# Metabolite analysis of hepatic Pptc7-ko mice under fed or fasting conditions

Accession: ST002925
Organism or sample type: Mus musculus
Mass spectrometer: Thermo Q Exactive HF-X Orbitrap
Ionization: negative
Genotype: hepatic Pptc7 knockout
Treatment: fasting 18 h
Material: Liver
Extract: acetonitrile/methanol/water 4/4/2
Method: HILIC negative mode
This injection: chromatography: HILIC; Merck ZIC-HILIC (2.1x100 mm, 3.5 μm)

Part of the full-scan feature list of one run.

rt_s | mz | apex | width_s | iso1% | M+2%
639 | 292.8912 | 1.2e6 | 4 | - | -
639 | 111.0077 | 9.5e5 | 3 | - | -
639 | 152.0014 | 9.1e5 | 5 | - | -
639 | 762.0292 | 8.9e5 | 3 | - | -
640 | 406.0013 | 4.5e6 | 3 | 18 | -
640 | 138.9697 | 3.2e6 | 5 | - | -
640 | 127.0501 | 2.7e6 | 2 | - | -
640 | 163.0239 | 2.1e6 | 5 | - | -
640 | 350.5273 | 1.7e6 | 3 | - | -
640 | 563.0679 | 1.6e6 | 3 | - | -
640 | 425.5686 | 1.5e6 | 3 | 26 | -
640 | 494.0472 | 1.2e6 | 3 | - | -
640 | 111.0189 | 8.1e5 | 3 | - | -
640 | 216.0508 | 7.6e5 | 4 | - | -
640 | 245.0775 | 7.1e5 | 4 | - | -
640 | 605.7994 | 7.0e5 | 3 | - | -
640 | 105.0183 | 5.9e5 | 9 | - | -
640 | 205.0711 | 4.6e6 | 3 | 7 | -
640 | 116.0343 | 2.1e6 | 7 | - | -
640 | 177.0396 | 2.1e6 | 4 | - | -
640 | 166.0171 | 1.9e6 | 6 | - | -
640 | 378.0863 | 1.7e6 | 3 | - | -
640 | 190.0349 | 1.0e6 | 4 | - | -
640 | 101.0597 | 8.8e5 | 3 | - | -
640 | 289.1046 | 8.6e5 | 3 | - | -
640 | 431.0905 | 7.6e5 | 6 | - | -
640 | 935.1390 | 6.1e5 | 3 | - | -
640 | 444.0202 | 5.9e5 | 8 | - | -
640 | 172.0243 | 5.8e5 | 6 | - | -
641 | 136.9904 | 5.1e6 | 5 | - | -
641 | 112.0392 | 3.5e6 | 2 | 13 | -
641 | 366.0432 | 2.4e6 | 6 | - | -
641 | 357.1037 | 2.3e6 | 8 | - | -
641 | 262.0933 | 2.0e6 | 4 | - | -
641 | 468.1288 | 1.7e6 | 5 | - | -
641 | 305.7959 | 1.4e6 | 6 | - | -
642 | 306.4200 | 4.9e6 | 4 | 9 | -
642 | 160.0065 | 2.3e6 | 5 | - | -
642 | 143.0453 | 2.2e6 | 5 | - | -
642 | 286.0935 | 1.5e6 | 4 | - | -
642 | 304.7653 | 1.5e6 | 3 | - | -
642 | 307.3960 | 1.5e6 | 3 | - | -
642 | 179.0454 | 7.1e5 | 4 | - | -
642 | 307.6726 | 6.6e5 | 5 | - | -
642 | 98.0237 | 5.8e5 | 6 | - | -
642 | 254.0779 | 4.6e6 | 5 | 9 | -
642 | 87.0440 | 4.0e6 | 2 | - | -
642 | 228.0986 | 3.2e6 | 5 | 11 | -
642 | 237.0361 | 1.6e6 | 4 | - | -
642 | 177.0330 | 1.5e6 | 5 | - | -
642 | 219.0697 | 1.4e6 | 5 | - | -
642 | 413.5343 | 8.9e5 | 4 | - | -
642 | 84.0444 | 7.7e5 | 5 | - | -
642 | 153.0661 | 6.7e5 | 4 | - | -
642 | 242.0778 | 6.7e5 | 5 | - | -
642 | 125.0346 | 6.4e5 | 5 | - | -
642 | 304.4838 | 6.0e5 | 4 | - | -
643 | 305.7273 | 5.4e6 | 4 | 10 | -
643 | 146.0581 | 3.4e6 | 4 | - | -
643 | 210.0878 | 2.6e6 | 5 | - | -
643 | 306.4317 | 1.2e6 | 4 | - | -
643 | 197.0561 | 7.7e5 | 4 | - | -
643 | 112.0394 | 6.0e6 | 4 | - | -
643 | 227.0644 | 3.1e6 | 5 | - | -
643 | 635.1423 | 2.3e6 | 5 | 35 | -
643 | 101.0710 | 2.1e6 | 4 | - | -
643 | 344.0321 | 1.6e6 | 6 | - | -
643 | 421.5389 | 1.2e6 | 4 | - | -
643 | 260.0882 | 1.1e6 | 5 | - | -
643 | 291.1314 | 1.1e6 | 3 | - | -
643 | 313.1129 | 1.0e6 | 4 | - | -
643 | 241.0492 | 8.4e5 | 5 | - | -
643 | 410.0499 | 8.1e5 | 6 | - | -
643 | 306.3625 | 7.5e5 | 5 | - | -
643 | 109.0396 | 7.0e5 | 4 | - | -
643 | 657.1240 | 6.1e5 | 5 | - | -
644 | 412.5335 | 5.0e6 | 4 | 32 | -
644 | 788.0904 | 1.1e6 | 4 | - | -
644 | 113.0234 | 1.1e6 | 5 | - | -
644 | 808.0639 | 8.6e5 | 4 | 40 | -
644 | 156.0657 | 8.0e5 | 4 | - | -
644 | 200.0558 | 7.9e5 | 4 | - | -
644 | 451.5221 | 7.7e5 | 3 | - | -
644 | 273.9657 | 6.3e5 | 5 | - | -
644 | 281.0628 | 6.3e5 | 4 | - | -
644 | 72.9920 | 2.0e6 | 2 | - | -
644 | 393.5408 | 1.9e6 | 5 | 40 | -
644 | 145.1764 | 8.4e5 | 4 | - | -
645 | 101.0234 | 5.7e6 | 5 | 5 | -
645 | 319.0265 | 1.9e6 | 6 | - | -
645 | 143.0339 | 1.8e6 | 4 | - | -
645 | 99.0441 | 1.7e6 | 4 | - | -
645 | 260.9707 | 1.7e6 | 3 | - | -
645 | 224.0407 | 1.4e6 | 2 | - | -
645 | 136.8904 | 8.8e5 | 6 | - | -
645 | 239.0340 | 1.5e6 | 4 | - | -
645 | 253.0495 | 1.4e6 | 4 | - | -
645 | 85.0284 | 1.3e6 | 4 | - | -
646 | 535.0370 | 4.3e6 | 4 | 17 | 5
646 | 134.8935 | 2.6e6 | 6 | - | -
